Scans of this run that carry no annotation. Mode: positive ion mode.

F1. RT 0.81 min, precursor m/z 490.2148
**Dominant (over 60%)** 203.103 217.082
**Major (25 to 60%)** 189.088
**Minor (5 to 25%)** 129.061 141.102 171.077 185.092 218.090 245.079 288.115

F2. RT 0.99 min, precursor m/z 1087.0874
**Dominant (over 60%)** 922.010
**Major (25 to 60%)** 923.008
**Minor (5 to 25%)** 166.086 188.066 249.096 544.134 591.184 922.133 923.186 924.010

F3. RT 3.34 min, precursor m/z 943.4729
**Dominant (over 60%)** 730.363 943.471
**Major (25 to 60%)** 397.210 496.271 625.318 731.363
**Minor (5 to 25%)** 376.183 611.318 709.383 925.475

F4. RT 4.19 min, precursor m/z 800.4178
**Dominant (over 60%)** 344.181 391.198
**Major (25 to 60%)** 213.124 217.132 229.154 310.175 345.184 588.298 589.303 602.315

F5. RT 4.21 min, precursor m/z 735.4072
**Dominant (over 60%)** 213.124 360.191
**Major (25 to 60%)** 116.068 245.130 261.123 523.264
**Minor (5 to 25%)** 214.164 217.134 473.272 620.353

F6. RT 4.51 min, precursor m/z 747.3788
**Dominant (over 60%)** 233.129
**Major (25 to 60%)** 261.124 376.187 441.245 469.243
**Minor (5 to 25%)** 229.153 234.133 248.053 604.306 632.314

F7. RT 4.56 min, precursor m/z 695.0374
**Dominant (over 60%)** 360.188
**Major (25 to 60%)** 173.127 361.194
**Minor (5 to 25%)** 226.118 245.117 263.137 324.176 473.264 628.338 693.382

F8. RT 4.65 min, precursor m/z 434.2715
**Dominant (over 60%)** 296.195 395.265
**Major (25 to 60%)** 116.069 169.135 197.128 294.182 393.248 396.268
**Minor (5 to 25%)** 200.133 376.220

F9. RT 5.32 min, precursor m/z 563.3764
**Dominant (over 60%)** 563.377
**Minor (5 to 25%)** 100.993 188.963 202.107 231.047 309.136 400.929 409.882 438.456 520.235

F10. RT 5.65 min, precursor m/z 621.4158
**Dominant (over 60%)** 621.417
**Minor (5 to 25%)** 237.987 276.058 357.033 372.845 387.696 393.980 456.026 487.893 523.994

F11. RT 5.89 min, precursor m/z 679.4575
**Dominant (over 60%)** 679.458
**Minor (5 to 25%)** 131.001 149.012 215.993 288.952 375.908 391.137 406.344 419.248 585.981

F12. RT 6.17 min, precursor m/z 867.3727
**Dominant (over 60%)** 453.168
**Major (25 to 60%)** 454.170
**Minor (5 to 25%)** 455.173 456.167
**Trace (up to 5%)** 166.993 301.960 344.178 629.342 648.992 775.976

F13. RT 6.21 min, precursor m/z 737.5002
**Dominant (over 60%)** 737.502
**Major (25 to 60%)** 437.188
**Minor (5 to 25%)** 86.098 129.101 140.069 175.143 176.039 210.051 272.168 612.396

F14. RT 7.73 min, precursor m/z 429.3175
**Dominant (over 60%)** 429.318
**Minor (5 to 25%)** 86.098 145.051 175.033 230.992 266.891 286.208 309.275 371.154 409.306

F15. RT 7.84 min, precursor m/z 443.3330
**Dominant (over 60%)** 443.333
**Minor (5 to 25%)** 102.091 177.096 178.004 181.129 182.045 283.266 289.100 309.264 404.106

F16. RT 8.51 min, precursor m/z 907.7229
**Dominant (over 60%)** 465.354
**Major (25 to 60%)** 466.357
**Minor (5 to 25%)** 235.087 355.163 466.419 467.367 516.307 577.218 637.191 663.464

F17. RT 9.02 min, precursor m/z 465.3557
**Dominant (over 60%)** 465.353
**Minor (5 to 25%)** 132.091 153.087 190.126 191.109 250.146 277.137 285.197 292.161 306.196

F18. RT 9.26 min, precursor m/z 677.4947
**Dominant (over 60%)** 663.454
**Major (25 to 60%)** 537.494 607.388
**Minor (5 to 25%)** 108.086 525.316 551.329 608.407 664.463 675.501 677.494

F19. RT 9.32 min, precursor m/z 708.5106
**Dominant (over 60%)** 495.263 551.332 607.392 663.456
**Major (25 to 60%)** 496.269 552.335 608.397 664.464
**Minor (5 to 25%)** 184.894 284.120

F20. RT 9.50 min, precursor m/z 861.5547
**Dominant (over 60%)** 199.129
**Major (25 to 60%)** 200.135
**Minor (5 to 25%)** 184.081 200.088 201.073 471.241 527.293 563.229 565.515 859.552

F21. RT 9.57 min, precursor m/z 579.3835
**Dominant (over 60%)** 537.309
**Major (25 to 60%)** 538.315 579.383
**Minor (5 to 25%)** 130.160 433.379 446.740 491.501 552.789 576.887 577.375

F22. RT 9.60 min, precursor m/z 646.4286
**Dominant (over 60%)** 646.431
**Major (25 to 60%)** 262.141 586.402
**Minor (5 to 25%)** 208.139 269.799 396.677 422.187 474.287 534.303 589.378

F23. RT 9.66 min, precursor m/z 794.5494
**Dominant (over 60%)** 607.393 663.456
**Major (25 to 60%)** 130.160 495.258 551.326 608.395 664.457
**Minor (5 to 25%)** 130.065 552.326 607.468

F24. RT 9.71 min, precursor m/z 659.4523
**Dominant (over 60%)** 495.264 551.331
**Major (25 to 60%)** 607.392
**Minor (5 to 25%)** 299.836 389.264 439.209 487.324 496.274 552.334 659.458

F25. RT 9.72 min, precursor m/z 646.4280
**Dominant (over 60%)** 646.428
**Major (25 to 60%)** 586.408
**Minor (5 to 25%)** 234.153 262.142 280.156 474.289 526.382 587.416 588.418 644.409

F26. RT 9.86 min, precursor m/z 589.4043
**Dominant (over 60%)** 199.130
**Major (25 to 60%)** 413.266
**Minor (5 to 25%)** 184.886 190.126 197.120 254.823 282.989 456.821 565.887 587.548

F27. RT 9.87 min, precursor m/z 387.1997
**Dominant (over 60%)** 149.023
**Minor (5 to 25%)** 77.105 110.948 120.078 121.027 215.135 236.160 385.230 385.245 387.195

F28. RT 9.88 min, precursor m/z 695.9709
**Dominant (over 60%)** 551.502 552.507
**Major (25 to 60%)** 87.044 200.124 203.131 229.142 239.236 261.173 413.263
**Minor (5 to 25%)** 663.443

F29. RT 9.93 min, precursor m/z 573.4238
**Dominant (over 60%)** 573.425
**Major (25 to 60%)** 461.306
**Minor (5 to 25%)** 178.087 189.021 207.097 248.129 331.235 460.256 513.418 571.413

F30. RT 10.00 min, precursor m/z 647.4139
**Dominant (over 60%)** 647.416
**Minor (5 to 25%)** 147.118 157.120 177.168 204.059 281.138 282.137 334.130 484.389 645.487

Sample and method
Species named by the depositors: Homo sapiens
Acquired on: maXis
Preparation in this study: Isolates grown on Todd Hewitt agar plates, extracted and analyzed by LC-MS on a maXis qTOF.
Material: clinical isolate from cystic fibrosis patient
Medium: Todd Hewitt agar
Title: CF Strains Todd Hewitt Agar
Keywords: Cystic fibrosis, bacterial isolates
